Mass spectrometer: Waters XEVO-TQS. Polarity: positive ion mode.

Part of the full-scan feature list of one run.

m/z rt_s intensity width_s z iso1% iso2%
202.686 1295 5.9e6 16 - - -
111.326 1295 5.4e6 32 - - -
165.682 1298 5.1e6 44 - - -
278.805 1301 7.4e6 399 - - -
216.771 1301 5.1e6 22 - - -
184.824 1305 5.1e6 38 - - -
81.491 1311 6.5e6 114 - - -
165.810 1314 7.2e6 392 - - -
132.262 1314 7.2e6 22 - - -
147.244 1314 6.6e6 421 - - -
360.042 1314 5.2e6 35 - - -
217.219 1317 7.5e6 180 - - -
252.685 1317 5.4e6 41 - - -
175.285 1320 5.2e6 32 - - -
101.723 1324 7.0e6 174 - - -
195.964 1324 6.4e6 60 - - -
145.963 1324 6.4e6 313 - - -
181.687 1324 5.9e6 111 - - -
204.159 1324 5.4e6 60 - - -
360.106 1324 5.2e6 51 - - -
174.645 1330 5.9e6 16 - - -
212.161 1330 5.6e6 177 - - -
142.378 1333 6.7e6 47 - - -
146.219 1333 5.6e6 187 - - -
145.899 1336 7.0e6 187 - - -
203.710 1336 5.0e6 22 - - -
123.747 1339 1.3e7 437 - - -
81.235 1339 8.4e6 171 - - -
146.091 1339 6.2e6 114 - - -
81.299 1343 7.9e6 168 - - -
145.771 1343 6.9e6 108 - - -
101.659 1343 6.8e6 95 - - -
184.760 1343 5.6e6 218 - - -
332.963 1343 5.6e6 47 - - -
187.065 1343 5.5e6 22 - - -
183.416 1343 5.5e6 47 - - -
59.786 1343 5.4e6 22 - - -
146.603 1346 6.2e6 231 - - -
142.890 1346 5.6e6 92 - - -
332.771 1346 5.2e6 19 - - -
102.107 1349 1.2e7 98 - - -
101.979 1349 9.1e6 244 - - -
145.835 1349 7.2e6 38 - - -
121.698 1349 6.5e6 41 - - -
111.198 1349 6.5e6 38 - - -
139.369 1349 6.1e6 244 - - -
309.661 1349 5.5e6 25 - - -
278.741 1349 5.5e6 47 - - -
81.427 1352 8.8e6 114 - - -
81.171 1352 8.0e6 114 - - -
306.908 1352 6.1e6 19 - - -
211.393 1352 5.1e6 41 - - -
102.043 1355 9.6e6 218 - - -
185.272 1355 6.2e6 206 - - -
217.283 1355 6.0e6 111 - - -
309.853 1358 6.7e6 120 - - -
166.258 1358 6.1e6 63 - - -
212.097 1358 5.5e6 85 - - -
98.330 1358 5.2e6 38 - - -
101.787 1362 8.7e6 187 - - -
102.235 1365 1.1e7 155 - - -
102.299 1365 9.0e6 184 - - -
101.915 1365 8.9e6 206 - - -
165.746 1365 6.3e6 111 - - -
310.301 1365 5.6e6 35 - - -
168.115 1365 5.1e6 28 - - -
102.171 1368 1.0e7 221 - - -
81.683 1368 8.2e6 171 - - -
81.619 1368 7.9e6 123 - - -
81.747 1368 7.2e6 117 - - -
98.266 1368 6.8e6 57 - - -
312.542 1368 6.4e6 19 - - -
217.347 1368 5.7e6 35 - - -
187.001 1368 5.4e6 44 - - -
228.870 1368 5.4e6 47 - - -
344.678 1368 5.3e6 28 - - -
274.772 1368 4.9e6 19 - - -
344.998 1371 8.5e6 114 - - -
81.811 1371 5.6e6 35 - - -
146.155 1374 7.0e6 237 - - -
143.082 1374 5.2e6 44 - - -
225.669 1374 5.1e6 16 - - -
101.851 1377 9.1e6 221 - - -
164.722 1377 6.9e6 285 - - -
333.475 1377 4.9e6 25 - - -
184.824 1384 7.0e6 57 - - -
202.494 1384 6.6e6 82 - - -
345.126 1384 5.6e6 111 - - -
56.137 1384 5.5e6 32 - - -
211.969 1384 5.2e6 101 - - -
216.707 1384 5.1e6 98 - - -
226.437 1387 5.3e6 25 - - -
185.208 1390 6.4e6 165 - - -
210.497 1390 5.3e6 22 - - -
196.284 1390 4.9e6 41 - - -
165.298 1393 7.8e6 215 - - -
333.027 1393 7.3e6 16 - - -
216.771 1393 6.0e6 142 - - -
98.266 1393 5.6e6 85 - - -
200.381 1393 5.2e6 95 - - -
164.658 1393 5.2e6 51 - - -
81.555 1396 8.0e6 73 - - -
195.900 1396 7.0e6 73 - - -
146.027 1396 5.9e6 57 - - -
242.762 1396 5.9e6 41 - - -
176.950 1396 5.6e6 98 - - -
212.225 1396 5.3e6 22 - - -
81.363 1400 7.7e6 155 - - -
243.147 1400 6.7e6 47 - - -
344.934 1400 6.7e6 76 - - -
309.661 1400 5.6e6 95 - - -
157.103 1400 5.0e6 41 - - -
346.278 1403 6.1e6 47 - - -
345.702 1403 5.9e6 38 - - -
166.258 1403 5.5e6 25 - - -
243.082 1406 7.7e6 19 - - -
211.905 1406 6.1e6 155 - - -
121.762 1406 6.1e6 35 - - -
242.826 1406 5.3e6 13 - - -
158.768 1406 4.9e6 38 - - -
344.806 1409 5.1e6 92 - - -
145.899 1409 5.1e6 41 - - -
60.235 1412 6.6e6 60 - - -
279.317 1415 6.0e6 16 - - -
144.106 1415 5.0e6 28 - - -
111.198 1418 5.2e6 19 - - -
243.339 1418 5.1e6 47 - - -
168.051 1418 5.1e6 13 - - -
228.998 1425 6.0e6 66 - - -
252.557 1425 5.6e6 38 - - -
195.900 1425 5.4e6 47 - - -
183.416 1425 5.3e6 73 - - -
195.772 1428 5.7e6 28 - - -
187.129 1428 5.6e6 28 - - -
59.850 1428 5.5e6 32 - - -
59.786 1428 5.1e6 47 - - -
165.810 1431 5.4e6 32 - - -
81.107 1431 5.2e6 41 - - -
278.741 1431 5.0e6 32 - - -
251.469 1434 6.4e6 47 - - -
195.836 1434 6.2e6 117 - - -
56.073 1434 6.2e6 25 - - -
164.658 1434 6.0e6 19 - - -
141.481 1434 5.8e6 38 - - -
140.457 1437 6.5e6 19 - - -
158.832 1437 5.5e6 32 - - -
158.960 1447 5.9e6 82 - - -
333.027 1447 5.4e6 28 - - -
142.890 1447 5.1e6 28 - - -
252.493 1447 5.0e6 41 - - -
176.822 1450 5.9e6 38 - - -
275.092 1450 5.0e6 44 - - -
166.258 1453 5.0e6 47 - - -
140.649 1463 6.6e6 44 - - -
229.062 1463 5.2e6 32 - - -
121.826 1469 6.2e6 32 - - -
242.954 1472 5.0e6 41 - - -
